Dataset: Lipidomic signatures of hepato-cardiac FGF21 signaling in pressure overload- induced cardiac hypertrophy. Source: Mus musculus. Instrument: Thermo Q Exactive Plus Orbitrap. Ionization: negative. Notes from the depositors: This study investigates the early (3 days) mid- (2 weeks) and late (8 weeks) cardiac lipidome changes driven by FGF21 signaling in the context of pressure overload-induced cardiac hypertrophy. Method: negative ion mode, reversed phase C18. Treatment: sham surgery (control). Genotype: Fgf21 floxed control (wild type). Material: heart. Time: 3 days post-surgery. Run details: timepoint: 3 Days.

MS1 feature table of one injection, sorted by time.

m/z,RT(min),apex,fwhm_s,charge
569.0244,7.46,9.3e4,25,-
465.0183,7.46,9.3e4,54,-
942.5544,7.46,8.6e4,16,1
321.0182,7.46,8.2e4,32,-
571.0412,7.46,6.6e4,28,-
515.0152,7.47,7.8e4,41,-
477.0380,7.47,7.3e4,12,-
874.5613,7.48,1.1e5,20,-
297.1628,7.48,7.3e4,41,-
164.9957,7.48,6.8e4,37,-
170.9863,7.49,1.7e5,42,-
387.0271,7.49,1.1e5,35,-
397.0311,7.49,8.3e4,17,-
413.0060,7.49,8.0e4,26,-
320.9983,7.49,7.9e4,35,-
483.0091,7.49,7.6e4,30,-
1478.0235,7.49,6.9e4,4,-
647.0530,7.49,6.6e4,28,-
190.9928,7.49,6.4e4,25,-
741.5183,7.50,3.1e5,9,-
200.9972,7.50,1.3e5,37,-
152.9957,7.50,1.1e5,5,-
583.0400,7.50,9.0e4,46,-
220.8868,7.50,7.6e4,16,-
679.0593,7.50,7.4e4,6,-
421.0123,7.50,6.9e4,38,-
219.0044,7.50,6.4e4,14,-
886.4398,7.51,9.8e4,11,-
319.0026,7.51,9.6e4,28,-
874.4631,7.51,8.4e4,7,-
509.0445,7.51,7.2e4,14,-
465.0549,7.51,6.5e4,5,-
537.0182,7.51,6.5e4,38,-
401.0426,7.51,6.5e4,23,-
222.9994,7.53,1.2e5,38,-
339.0087,7.53,1.1e5,28,-
527.0349,7.53,8.6e4,43,-
768.5378,7.53,8.3e4,24,-
287.0128,7.53,6.5e4,31,-
820.5433,7.53,6.5e4,9,-
259.0010,7.54,1.4e5,33,-
333.0186,7.54,1.1e5,33,-
289.0118,7.54,9.6e4,28,-
194.9878,7.54,9.3e4,25,-
429.0371,7.54,8.7e4,40,-
597.0188,7.54,7.3e4,38,-
218.9880,7.55,1.5e5,43,-
823.5516,7.55,1.1e5,8,-
415.0215,7.55,1.1e5,35,-
212.9973,7.55,1.0e5,12,-
245.0042,7.55,9.5e4,19,-
794.5347,7.55,9.3e4,22,-
230.9881,7.55,8.5e4,9,-
904.6085,7.55,8.1e4,12,1
575.0529,7.55,7.8e4,20,-
223.0193,7.55,7.3e4,35,-
759.5173,7.55,6.4e4,4,-
246.9999,7.56,1.1e5,36,-
192.9884,7.56,8.8e4,33,-
395.0155,7.56,8.5e4,23,-
734.5143,7.56,8.5e4,28,-
161.8928,7.56,7.3e4,22,-
182.9864,7.56,7.1e4,34,-
385.0118,7.56,7.0e4,25,-
467.0343,7.56,6.5e4,26,-
291.0075,7.58,1.4e5,34,-
323.0138,7.58,1.3e5,35,-
186.9978,7.58,1.2e5,37,-
437.0235,7.58,1.2e5,49,-
341.8580,7.58,1.1e5,10,-
197.0022,7.58,1.1e5,23,-
173.0020,7.58,9.3e4,17,-
539.0349,7.58,8.2e4,31,-
303.0076,7.58,7.2e4,33,-
266.9900,7.58,6.7e4,20,-
208.9835,7.58,6.7e4,16,-
635.0543,7.58,6.6e4,20,-
605.0441,7.58,6.5e4,19,-
985.5123,7.59,1.9e5,11,-
451.0393,7.59,1.1e5,32,-
543.0468,7.59,8.6e4,38,-
200.1184,7.60,1.2e5,40,-
950.5598,7.60,1.2e5,10,1
337.0299,7.60,1.1e5,32,-
152.9957,7.60,1.1e5,15,-
342.8558,7.60,1.0e5,18,-
629.0253,7.60,7.4e4,37,-
373.0112,7.62,1.3e5,37,-
371.0154,7.62,9.7e4,41,-
234.9996,7.62,9.7e4,37,-
455.0145,7.62,9.6e4,32,-
335.0141,7.62,8.8e4,20,-
217.0087,7.62,6.9e4,29,-
792.5573,7.63,2.0e5,8,1
226.9943,7.63,1.3e5,43,-
984.5136,7.63,1.2e5,11,-
986.5131,7.63,1.1e5,10,-
300.9920,7.63,9.1e4,33,-
301.0119,7.63,8.6e4,24,-
206.9719,7.63,7.8e4,35,-
541.0311,7.63,7.4e4,28,-
507.0287,7.63,7.2e4,21,-
661.0318,7.63,6.8e4,36,-
742.5413,7.64,9.6e4,11,1
431.0163,7.64,9.5e4,47,-
255.0062,7.64,7.8e4,18,-
271.0212,7.64,6.5e4,10,-
912.4564,7.65,1.4e5,11,-
547.0218,7.65,9.2e4,38,-
154.9913,7.65,7.6e4,37,-
665.0445,7.65,6.5e4,23,-
212.9973,7.66,1.1e5,29,-
841.5798,7.66,1.0e5,14,-
369.0361,7.66,9.2e4,30,-
389.0059,7.66,8.6e4,18,-
501.0365,7.66,8.2e4,39,-
533.0426,7.66,8.0e4,35,-
904.5700,7.66,6.9e4,11,-
355.0204,7.68,1.4e5,36,-
248.9991,7.68,7.3e4,37,-
397.0311,7.68,6.5e4,9,-
233.0039,7.69,1.6e5,45,-
273.0169,7.69,1.2e5,42,-
332.9985,7.69,7.3e4,25,-
307.0024,7.69,7.0e4,19,-
239.0143,7.69,6.5e4,16,-
840.5770,7.70,2.1e5,12,-
832.5135,7.70,1.0e5,10,1
156.8936,7.70,7.7e4,33,-
262.9951,7.71,1.2e5,36,-
517.0310,7.71,1.0e5,15,-
255.0262,7.71,8.9e4,25,-
257.0052,7.71,8.0e4,34,-
477.0183,7.71,7.3e4,23,-
240.9904,7.71,7.0e4,33,-
212.9102,7.72,1.6e5,17,-
283.0013,7.72,1.2e5,37,-
856.5980,7.73,9.9e4,11,-
285.0005,7.73,8.3e4,13,-
715.0420,7.73,6.7e4,19,-
575.0528,7.73,6.5e4,11,-
787.5983,7.74,2.8e5,10,1
351.0091,7.74,1.3e5,39,-
317.0056,7.74,8.2e4,6,-
863.4378,7.75,9.9e4,8,-
399.0269,7.75,8.4e4,26,-
453.0186,7.75,7.4e4,35,-
782.5348,7.77,2.2e5,10,1
911.5670,7.77,1.6e5,10,-
194.9234,7.77,6.4e4,10,-
717.5180,7.80,1.7e5,9,-
736.5521,7.80,1.2e5,10,-
185.0021,7.80,8.3e4,36,-
776.5434,7.81,2.5e5,8,-
568.4952,7.81,1.7e5,7,-
325.1849,7.81,1.5e5,63,-
890.4648,7.81,1.3e5,8,-
912.5698,7.81,9.2e4,10,-
220.9837,7.81,8.4e4,36,-
617.0248,7.81,7.7e4,10,-
689.0627,7.81,6.5e4,9,-
799.5496,7.82,1.2e5,10,-
639.0292,7.82,6.8e4,16,-
216.9923,7.82,6.6e4,17,-
889.4525,7.82,6.6e4,5,-
513.0194,7.83,1.1e5,19,-
331.0028,7.83,9.3e4,30,-
485.0249,7.83,7.3e4,31,-
875.4649,7.84,1.3e5,9,-
627.0292,7.84,8.6e4,20,-
331.0229,7.84,7.0e4,13,-
249.0190,7.84,6.8e4,11,-
589.0151,7.84,6.7e4,5,-
792.5465,7.85,3.0e5,13,1
449.0069,7.85,7.5e4,67,-
605.0636,7.85,7.1e4,11,-
892.4051,7.86,1.9e5,12,1
747.1813,7.86,1.6e5,10,1
890.4042,7.86,1.4e5,11,-
381.0200,7.86,1.2e5,16,-
339.2002,7.86,1.1e5,4,-
637.0331,7.86,8.5e4,7,-
837.5501,7.86,7.7e4,9,-
186.7560,7.86,7.1e4,6,-
814.5013,7.89,2.4e5,15,1
891.4057,7.89,1.6e5,9,-
160.9726,7.89,1.5e5,69,-
671.0351,7.89,1.1e5,18,-
375.2314,7.89,8.4e4,8,-
894.4079,7.90,1.0e5,10,-
593.0434,7.90,8.5e4,16,-
413.0059,7.90,7.9e4,38,-
299.0162,7.90,6.5e4,46,-
745.8424,7.91,1.6e5,8,-
760.5294,7.91,1.5e5,8,-
865.4129,7.91,1.2e5,6,-
537.0386,7.91,8.4e4,13,-
609.0387,7.91,8.2e4,65,-
443.0160,7.91,7.5e4,11,-
159.9775,7.92,2.0e5,16,-
